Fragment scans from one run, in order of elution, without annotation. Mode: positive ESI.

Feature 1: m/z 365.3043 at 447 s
# mass/charge;Int.
98.067;134
105.068;107
107.087;114
112.995;129
128.056;99
137.129;162
141.070;129
142.077;160
146.988;94
155.092;127
157.045;103
157.100;999
158.101;94
158.966;112
159.118;666
164.976;96
169.099;134
170.092;125
171.111;110
172.951;127
185.128;103
197.124;125
207.209;127
210.098;94
211.155;123
221.010;112
231.066;114
235.131;134
239.183;107
250.927;118
265.078;120
281.012;114
324.295;120
331.132;147
347.270;110
363.252;114

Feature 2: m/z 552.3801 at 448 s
# mass/charge;Int.
98.983;33
104.108;299
106.049;43
125.002;33
138.135;23
151.148;21
155.009;134
167.998;21
173.020;55
184.073;999
185.079;28
186.078;35
196.038;20
223.092;20
241.116;21
242.037;31
258.110;27
260.054;24
277.288;44
295.300;25
341.304;31
369.335;768
370.340;121
382.330;63
383.328;54
534.396;62
535.397;27

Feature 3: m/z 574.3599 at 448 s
# mass/charge;Int.
104.107;438
105.121;81
111.052;109
123.041;108
146.979;88
150.129;90
158.963;81
162.998;84
191.030;93
208.001;308
217.075;88
221.019;87
283.111;84
315.223;102
332.121;85
344.667;97
344.940;103
348.672;102
369.334;280
370.325;82
372.911;105
384.257;82
405.929;90
444.243;85
446.768;90
471.275;160
472.282;117
489.295;393
490.303;229
498.290;102
515.252;84
515.309;999
516.312;411
517.307;130
523.274;81
562.285;91

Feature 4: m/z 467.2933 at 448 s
# mass/charge;Int.
99.086;703
104.105;626
121.062;538
143.954;505
146.979;999
179.039;791
184.075;648
185.078;593
195.974;670
208.037;626
209.052;637
211.071;538
233.109;714
235.091;593
240.048;538
247.215;483
249.045;670
251.059;505
252.060;549
254.178;681
258.032;571
287.134;615
294.310;812
307.281;538
314.058;615
333.007;527
341.205;648
354.374;538
358.258;571
377.317;527
399.336;494
407.261;516
423.278;571
441.178;516
449.305;604
460.019;670

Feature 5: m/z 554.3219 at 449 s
# mass/charge;Int.
95.085;47
104.107;366
105.113;49
106.050;86
109.101;78
111.113;45
123.114;42
126.055;41
136.117;41
139.106;52
155.010;196
156.015;41
166.062;42
173.020;115
175.117;50
179.178;47
184.072;934
185.078;75
226.955;40
253.161;49
260.053;55
287.002;40
364.330;51
369.336;999
370.338;305
371.340;63
372.167;49
377.317;43
380.032;60
382.328;87
383.334;56
383.358;67
464.349;44
506.225;41
534.391;59
552.400;159

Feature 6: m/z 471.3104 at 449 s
# mass/charge;Int.
123.116;370
124.989;397
138.019;349
151.111;342
159.117;424
160.117;404
173.095;335
178.941;349
179.106;329
182.093;349
184.071;397
185.005;308
191.102;308
194.124;438
205.017;424
205.037;390
206.053;376
222.994;363
229.070;390
236.094;438
243.133;301
249.118;315
264.145;329
265.029;479
269.196;356
282.037;438
286.979;329
316.989;308
319.090;370
347.010;376
360.881;315
380.226;383
385.234;329
425.223;390
453.333;335
469.330;999

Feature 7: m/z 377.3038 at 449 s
# mass/charge;Int.
93.069;164
107.964;203
108.090;180
109.104;197
127.107;174
135.112;160
149.133;141
157.102;999
158.103;174
158.961;147
159.116;989
160.121;154
163.151;246
171.116;164
181.098;239
182.112;160
183.104;170
184.081;160
189.011;134
195.051;177
206.190;167
207.117;141
211.143;141
230.050;138
236.164;177
245.064;144
251.057;134
253.085;167
253.199;160
292.143;167
318.241;151
321.223;187
324.979;151
334.159;206
370.249;197
375.281;157

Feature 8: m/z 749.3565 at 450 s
# mass/charge;Int.
173.132;147
177.090;147
184.070;706
209.075;147
223.050;170
228.032;212
251.180;150
283.022;685
287.181;153
319.118;180
336.933;161
354.232;155
359.254;155
383.236;147
385.245;161
388.251;293
413.114;197
427.290;141
445.255;144
467.328;170
489.354;999
503.265;159
507.453;155
540.315;174
606.285;155
617.420;155
625.377;161
650.403;153
658.202;147
663.425;155
678.415;159
686.375;147
705.511;147
732.367;153
746.399;194
747.381;153

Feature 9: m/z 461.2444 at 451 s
# mass/charge;Int.
104.109;186
107.050;227
108.096;186
120.964;369
131.080;193
135.075;172
137.129;203
143.083;296
166.062;176
171.114;183
176.987;276
177.122;183
184.076;317
195.002;575
201.047;227
210.961;176
217.186;190
219.135;193
225.130;190
285.191;200
305.247;176
338.125;217
341.303;999
342.310;272
343.301;183
348.271;176
352.078;255
365.075;193
376.301;214
381.201;176
381.289;258
394.321;190
397.310;220
409.312;220
412.762;200
443.248;190

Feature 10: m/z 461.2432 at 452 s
# mass/charge;Int.
97.100;104
102.056;100
107.088;152
109.102;182
120.965;265
123.116;112
124.998;108
125.058;99
136.041;131
141.094;106
163.160;125
164.151;104
173.098;108
176.994;163
183.056;119
184.077;252
195.001;239
196.004;133
198.073;121
203.183;100
219.211;102
229.161;125
267.084;100
287.232;106
326.732;104
335.263;102
341.305;999
342.303;201
377.229;197
381.287;319
386.304;110
389.228;100
401.299;110
450.018;102
459.297;114
459.334;110

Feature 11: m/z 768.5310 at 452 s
# mass/charge;Int.
118.087;180
127.065;180
133.104;200
151.075;188
153.161;183
184.076;622
187.095;197
189.165;217
223.134;194
226.952;180
255.205;283
269.020;200
273.218;431
278.242;305
279.255;183
280.267;303
290.248;337
291.231;277
308.257;185
341.305;194
399.702;188
437.306;237
452.313;183
465.383;191
483.249;228
509.386;248
541.463;248
541.494;351
542.473;245
542.510;205
570.487;999
571.487;442
588.492;685
589.507;243
732.547;180
765.452;225

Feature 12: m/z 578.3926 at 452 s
# mass/charge;Int.
104.108;269
106.051;82
123.116;74
140.070;92
148.113;66
163.149;66
184.073;999
184.116;69
185.038;82
185.072;130
203.104;73
221.943;76
243.015;73
258.105;77
265.078;74
294.980;67
295.117;113
304.918;66
311.262;156
320.072;82
321.305;82
339.287;87
368.333;83
369.332;129
382.917;79
394.748;82
395.349;115
399.130;87
439.016;66
483.117;73
493.394;66
511.312;86
515.469;89
531.515;69
575.410;97
576.315;92

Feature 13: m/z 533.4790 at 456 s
# mass/charge;Int.
104.107;141
111.075;62
118.092;63
121.100;70
137.062;76
147.109;62
177.164;57
184.070;85
185.077;68
197.091;64
208.121;73
221.034;72
226.943;62
249.203;64
257.266;62
262.920;75
277.214;65
277.909;66
278.098;72
278.245;999
279.249;265
340.219;69
351.178;57
361.937;70
362.884;59
367.979;72
396.169;59
445.319;57
455.103;59
459.286;61
473.299;85
475.302;64
477.233;57
492.394;85
501.339;66
531.396;64

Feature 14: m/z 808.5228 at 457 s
# mass/charge;Int.
139.038;418
155.007;398
184.072;999
184.100;365
219.887;344
225.160;432
226.949;365
229.083;311
301.124;378
338.214;311
367.166;331
367.288;445
385.249;351
409.289;412
437.279;351
438.891;425
458.791;331
461.267;391
478.392;358
494.270;371
496.285;351
547.344;391
547.377;432
582.411;378
588.802;317
593.413;344
615.350;331
624.434;331
628.503;371
647.281;378
687.445;351
789.407;317
792.446;358
805.496;324
805.830;391
806.437;459

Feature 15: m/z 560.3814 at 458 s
# mass/charge;Int.
104.106;256
126.052;87
129.988;109
136.059;100
140.081;87
158.965;94
159.036;82
164.932;105
175.074;102
195.014;139
206.118;95
208.002;84
209.013;82
225.984;109
237.060;84
247.167;100
259.097;82
266.186;82
268.943;87
288.923;107
310.915;82
323.272;89
332.055;90
337.155;129
339.280;84
340.103;84
402.179;95
417.745;89
441.231;97
449.298;92
461.259;87
463.297;112
492.380;92
501.327;999
502.332;538
503.328;361

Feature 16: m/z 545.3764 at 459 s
# mass/charge;Int.
119.084;670
121.024;565
135.044;697
146.988;789
161.130;854
184.073;841
185.064;657
200.950;644
206.014;802
214.933;710
219.022;802
220.935;841
238.118;854
252.056;697
261.029;907
262.932;578
285.250;710
293.204;775
332.207;828
345.249;657
347.182;605
409.306;526
413.257;578
421.205;526
438.259;841
443.197;999
459.295;657
459.338;670
462.329;565
475.247;631
475.277;605
483.364;670
485.256;657
487.298;710
492.388;762
503.147;683

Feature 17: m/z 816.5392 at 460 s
# mass/charge;Int.
184.071;999
226.951;161
229.081;95
229.974;97
255.222;93
316.990;104
341.315;102
354.267;97
369.233;91
373.244;117
377.172;129
378.331;152
379.332;106
397.344;90
408.268;99
425.303;109
455.342;154
467.211;158
485.291;97
528.351;104
540.927;99
559.426;99
561.362;95
579.720;106
590.271;99
594.403;136
624.369;102
633.445;118
644.570;93
662.407;100
685.433;97
778.538;91
798.548;233
799.464;115
800.578;113
814.546;138

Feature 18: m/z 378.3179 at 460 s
# mass/charge;Int.
95.082;127
96.086;97
97.109;97
111.113;69
115.038;102
118.085;74
137.129;81
142.077;207
144.092;76
154.939;95
155.085;87
156.937;76
157.100;999
158.026;76
158.104;148
159.116;711
160.117;153
169.106;90
171.111;175
174.945;70
183.109;76
197.993;77
207.019;74
211.148;76
225.078;71
225.169;77
233.032;73
237.042;76
237.121;73
251.056;73
253.192;74
257.095;77
319.149;66
339.281;74
359.241;80
378.317;104

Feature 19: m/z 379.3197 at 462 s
# mass/charge;Int.
95.084;216
96.087;62
107.091;72
107.968;65
109.100;263
110.106;72
119.079;63
121.086;59
123.114;131
125.134;65
129.067;80
131.085;61
134.104;70
137.132;140
138.138;87
142.075;89
144.101;103
153.124;68
154.945;68
157.101;999
158.101;145
159.116;333
171.118;148
173.131;72
183.129;72
197.128;64
201.199;63
210.984;65
213.949;73
225.168;75
227.183;78
235.146;75
253.075;64
253.190;108
319.193;64
335.033;65

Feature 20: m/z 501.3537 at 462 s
# mass/charge;Int.
104.111;563
131.064;620
134.073;781
157.100;574
184.075;632
226.110;494
226.947;517
235.024;632
247.161;494
250.266;677
261.049;563
277.218;999
294.942;677
300.681;723
313.166;540
313.314;792
323.087;505
323.137;632
325.686;586
341.305;597
357.170;609
372.270;620
387.141;517
400.865;517
401.251;517
406.150;655
434.329;746
458.500;597
459.329;609
463.264;643
470.346;655
487.290;655
497.296;563
499.302;563
499.348;666
499.395;781

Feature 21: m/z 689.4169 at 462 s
# mass/charge;Int.
90.979;150
184.075;999
198.995;164
205.000;181
235.993;140
243.946;175
261.072;161
266.141;145
288.920;161
293.120;142
301.127;172
314.298;148
341.298;183
346.309;194
378.329;145
381.306;150
388.725;172
429.320;145
439.324;170
456.819;142
474.776;178
488.297;142
493.217;150
501.312;153
505.393;142
506.349;150
507.408;170
510.380;208
529.443;172
543.214;156
544.843;150
607.343;148
618.993;164
627.362;211
686.463;249
687.414;142

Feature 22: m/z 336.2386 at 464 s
# mass/charge;Int.
97.106;42
102.947;43
111.094;58
112.990;68
152.103;173
157.100;53
165.086;66
178.119;46
187.071;68
195.068;42
195.094;47
206.107;58
207.028;65
207.126;50
209.127;45
210.112;68
211.109;57
215.176;52
223.988;24
224.126;999
224.175;42
225.131;248
226.781;41
226.976;22
228.980;45
233.112;64
234.138;66
265.130;40
278.144;26
279.091;73
289.147;37
293.180;50
294.181;69
311.189;57
312.192;53
327.132;61

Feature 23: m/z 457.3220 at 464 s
# mass/charge;Int.
122.111;420
123.083;466
123.121;375
137.057;360
145.102;375
150.061;548
175.070;450
175.109;435
177.032;473
177.090;428
179.029;353
184.070;473
192.958;488
195.003;518
199.152;368
219.212;473
221.054;353
229.086;391
236.920;435
237.113;360
255.141;420
256.013;450
261.033;360
261.078;391
295.168;368
308.161;406
313.202;999
314.213;383
327.168;450
331.218;646
335.150;398
351.223;375
381.262;391
383.205;360
409.236;383
439.295;368

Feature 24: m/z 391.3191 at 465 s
# mass/charge;Int.
91.049;198
93.066;178
94.074;189
95.085;186
96.089;166
107.086;169
109.103;259
117.069;157
123.116;146
142.074;143
149.133;198
151.006;192
153.072;154
155.086;172
155.182;166
157.100;999
158.105;454
159.118;571
161.129;160
163.146;157
164.154;143
175.149;151
184.067;213
206.058;140
207.208;184
211.150;143
236.981;149
237.162;160
250.171;186
251.176;140
253.185;181
266.197;154
280.212;151
281.106;157
283.208;154
375.318;201

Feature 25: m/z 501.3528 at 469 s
# mass/charge;Int.
90.979;838
111.082;677
121.062;822
136.931;773
144.069;999
158.959;822
159.969;822
184.067;693
185.003;709
185.127;645
206.121;951
208.043;935
218.120;645
219.106;629
223.083;693
230.936;838
245.042;725
303.997;935
311.204;709
313.276;677
353.240;645
375.144;693
382.076;967
407.213;693
410.267;790
411.243;709
429.222;677
429.267;725
442.350;741
444.349;951
445.263;709
467.154;902
499.202;790
499.316;725
499.430;773
499.847;709

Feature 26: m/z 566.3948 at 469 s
# mass/charge;Int.
104.109;154
114.052;137
118.070;140
118.090;137
139.038;215
153.055;143
155.007;234
158.965;207
173.020;175
184.072;999
185.082;226
201.993;159
219.038;154
226.948;242
227.963;162
248.245;162
252.971;143
258.103;189
267.260;151
283.289;137
285.250;145
297.031;159
339.276;137
341.290;170
383.352;417
384.356;162
396.354;215
400.295;175
418.886;162
446.281;159
451.331;218
459.221;140
463.312;148
469.365;145
477.221;156
493.372;137

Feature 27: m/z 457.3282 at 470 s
# mass/charge;Int.
98.107;732
111.094;873
112.990;873
122.105;929
124.994;985
136.081;746
147.117;788
150.149;999
156.064;633
166.055;802
173.135;704
175.152;746
184.074;859
185.079;661
199.141;732
205.074;690
215.141;633
217.119;718
219.094;619
227.178;732
241.114;633
245.070;999
245.148;619
256.262;647
269.150;633
269.196;859
271.136;690
275.053;619
287.155;788
289.148;732
337.131;732
378.227;802
395.671;943
411.228;718
413.220;704
455.319;746

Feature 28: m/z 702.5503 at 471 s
# mass/charge;Int.
148.084;98
158.969;100
159.122;82
171.088;116
184.076;92
199.144;90
212.241;89
226.949;278
252.883;84
262.196;97
278.078;84
283.105;84
286.993;84
294.933;95
303.252;84
304.261;999
305.262;385
313.276;82
354.038;106
361.154;98
382.329;81
386.164;98
387.213;81
405.337;81
423.306;86
427.344;100
436.227;97
437.319;86
439.318;87
466.148;97
479.163;84
487.779;81
517.388;117
602.328;105
637.300;92
657.340;101

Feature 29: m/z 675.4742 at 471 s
# mass/charge;Int.
152.112;138
184.072;999
185.074;183
201.101;115
232.099;130
262.925;117
270.173;109
274.914;156
280.086;125
341.303;111
371.998;113
409.301;121
409.357;111
410.288;144
418.077;132
421.353;142
434.848;132
475.267;125
482.383;113
489.375;123
498.341;113
498.472;130
503.208;117
516.475;152
517.469;222
530.484;115
532.475;185
533.485;175
534.482;111
550.468;142
551.473;127
583.408;109
615.343;173
657.315;113
673.458;121
675.476;136

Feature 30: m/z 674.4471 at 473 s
# mass/charge;Int.
104.107;46
113.128;44
125.000;44
127.045;51
139.087;40
184.073;999
185.076;94
185.100;49
197.091;51
231.039;41
238.000;44
269.742;36
273.053;37
290.215;38
336.175;36
361.245;46
391.274;37
391.324;61
392.325;40
393.283;50
407.182;41
408.354;37
409.052;47
409.293;41
464.333;38
468.390;41
471.315;48
505.381;41
575.392;36
577.360;44
600.113;40
613.309;46
655.464;45
657.101;36
657.478;38
672.369;36

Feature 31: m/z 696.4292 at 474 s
# mass/charge;Int.
119.011;161
151.146;150
184.073;311
185.081;153
191.113;239
193.121;150
200.954;273
226.949;279
235.239;170
257.107;176
282.272;184
296.291;153
310.160;190
312.150;167
323.102;147
345.255;179
355.226;158
364.247;150
383.229;161
418.382;155
430.898;147
446.218;164
450.360;155
464.341;184
465.242;170
497.324;153
501.326;153
513.389;363
515.398;164
529.783;173
551.471;164
573.307;179
629.342;210
630.510;161
637.382;999
638.391;435

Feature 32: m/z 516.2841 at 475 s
# mass/charge;Int.
120.966;240
130.048;190
145.997;177
147.117;159
176.995;971
183.024;140
192.010;143
195.967;174
235.145;237
237.095;152
247.003;140
248.033;224
250.040;177
273.112;149
279.184;149
299.011;146
320.906;149
365.300;140
372.160;152
380.278;159
381.217;187
382.061;152
396.300;140
404.792;143
427.264;146
429.285;156
443.343;177
445.273;999
446.268;489
456.357;149
477.315;156
480.340;168
501.358;174
513.378;212
513.425;165
514.409;146

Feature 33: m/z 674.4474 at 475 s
# mass/charge;Int.
126.086;81
142.077;96
145.096;75
146.979;71
184.072;999
185.076;139
191.999;68
200.949;97
226.955;72
233.180;69
243.143;92
255.049;81
287.195;69
308.039;95
317.220;81
319.183;76
320.290;75
330.112;95
336.945;69
356.360;71
404.920;80
407.307;68
409.274;71
425.799;73
475.322;79
475.736;83
489.359;72
493.400;91
494.421;133
530.471;76
541.325;69
549.458;85
550.482;140
639.397;92
672.427;119
672.928;85

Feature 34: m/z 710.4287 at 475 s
# mass/charge;Int.
106.049;66
115.039;78
150.135;71
167.144;68
184.073;690
184.099;65
185.073;119
187.025;82
222.098;82
226.954;88
241.181;150
243.022;74
243.183;65
259.188;97
267.055;70
272.193;67
341.301;115
370.216;73
398.268;71
423.277;76
459.235;66
470.136;66
487.753;70
492.383;68
505.391;73
524.379;68
525.451;999
526.326;79
526.362;67
526.455;401
527.395;72
527.456;119
613.410;77
647.484;67
708.506;114
708.526;77

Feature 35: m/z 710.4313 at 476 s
# mass/charge;Int.
109.027;67
112.118;73
124.997;106
167.144;76
171.083;69
184.073;907
185.075;128
185.154;80
186.076;70
218.912;67
241.179;339
242.194;69
255.052;75
265.140;78
267.273;109
288.208;71
296.123;76
340.171;67
341.304;203
341.372;76
363.211;71
429.263;73
430.254;79
435.305;67
438.320;71
441.348;71
495.395;67
524.400;78
525.448;999
526.458;429
527.394;77
527.459;283
590.909;80
607.345;66
701.437;72
708.513;132

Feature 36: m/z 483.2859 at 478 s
# mass/charge;Int.
104.110;408
115.079;275
123.077;225
135.112;221
137.057;252
142.115;187
145.097;225
148.120;187
159.072;187
159.112;240
161.137;351
169.118;194
174.131;233
177.130;187
184.073;553
195.099;194
199.143;233
211.089;175
216.179;213
245.229;194
247.172;187
252.140;252
268.162;221
287.195;172
289.114;172
293.158;229
301.252;175
333.175;183
357.239;999
358.238;347
375.230;172
376.314;221
377.268;187
440.315;213
441.348;198
442.351;267

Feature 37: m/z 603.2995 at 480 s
# mass/charge;Int.
107.048;74
107.091;111
125.058;88
135.867;110
143.068;81
147.116;77
151.038;85
176.995;157
223.089;92
226.946;88
239.086;77
262.931;79
263.234;89
267.127;144
307.222;105
313.265;82
319.054;111
323.123;95
327.949;78
330.915;78
337.062;85
398.903;77
428.311;77
461.260;128
483.364;174
484.386;171
491.244;75
505.203;82
505.347;999
506.352;298
512.415;75
524.363;107
538.280;85
563.367;85
565.339;77
600.244;75

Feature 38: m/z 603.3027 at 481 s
# mass/charge;Int.
97.102;41
120.966;106
125.059;65
143.071;83
146.977;32
183.064;37
183.207;35
184.079;34
191.141;35
191.196;35
219.006;41
271.057;32
297.104;36
319.052;47
320.058;35
337.065;69
339.206;37
341.303;60
367.357;32
392.699;34
461.256;56
466.335;34
478.222;32
483.369;134
484.368;89
488.342;49
489.226;34
505.351;999
506.354;411
506.818;33
507.360;95
523.357;63
585.316;42
601.351;34
601.411;51
601.469;36

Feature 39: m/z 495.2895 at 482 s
# mass/charge;Int.
124.949;255
133.102;315
158.989;288
169.050;304
186.011;255
193.171;288
201.050;304
208.204;288
218.971;277
221.226;315
261.034;348
271.260;255
277.136;255
293.012;288
299.145;326
323.159;364
328.072;358
349.242;353
369.237;841
370.250;331
379.242;337
384.156;282
421.302;299
424.232;304
425.296;342
435.281;266
436.285;266
437.317;326
438.300;619
449.301;299
453.329;999
453.762;250
454.306;429
454.344;255
456.360;326
479.333;255

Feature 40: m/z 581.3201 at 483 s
# mass/charge;Int.
95.085;110
97.102;102
109.102;146
115.073;105
124.998;124
125.058;476
141.167;126
143.071;290
145.096;116
155.008;386
157.088;110
158.958;99
161.061;104
161.084;109
184.073;99
199.096;430
200.097;99
201.115;110
217.109;219
218.109;100
219.097;116
225.067;107
245.073;165
267.270;216
279.061;180
280.064;117
297.138;124
341.306;216
342.316;121
343.663;102
353.147;99
389.205;116
448.765;100
483.366;999
484.368;517
485.378;287

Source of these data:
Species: Acropora yongei
Instrument: maXis
Run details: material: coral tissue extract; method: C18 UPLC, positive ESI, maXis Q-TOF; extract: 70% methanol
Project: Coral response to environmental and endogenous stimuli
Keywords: coral, bleaching, growth, ontogeny
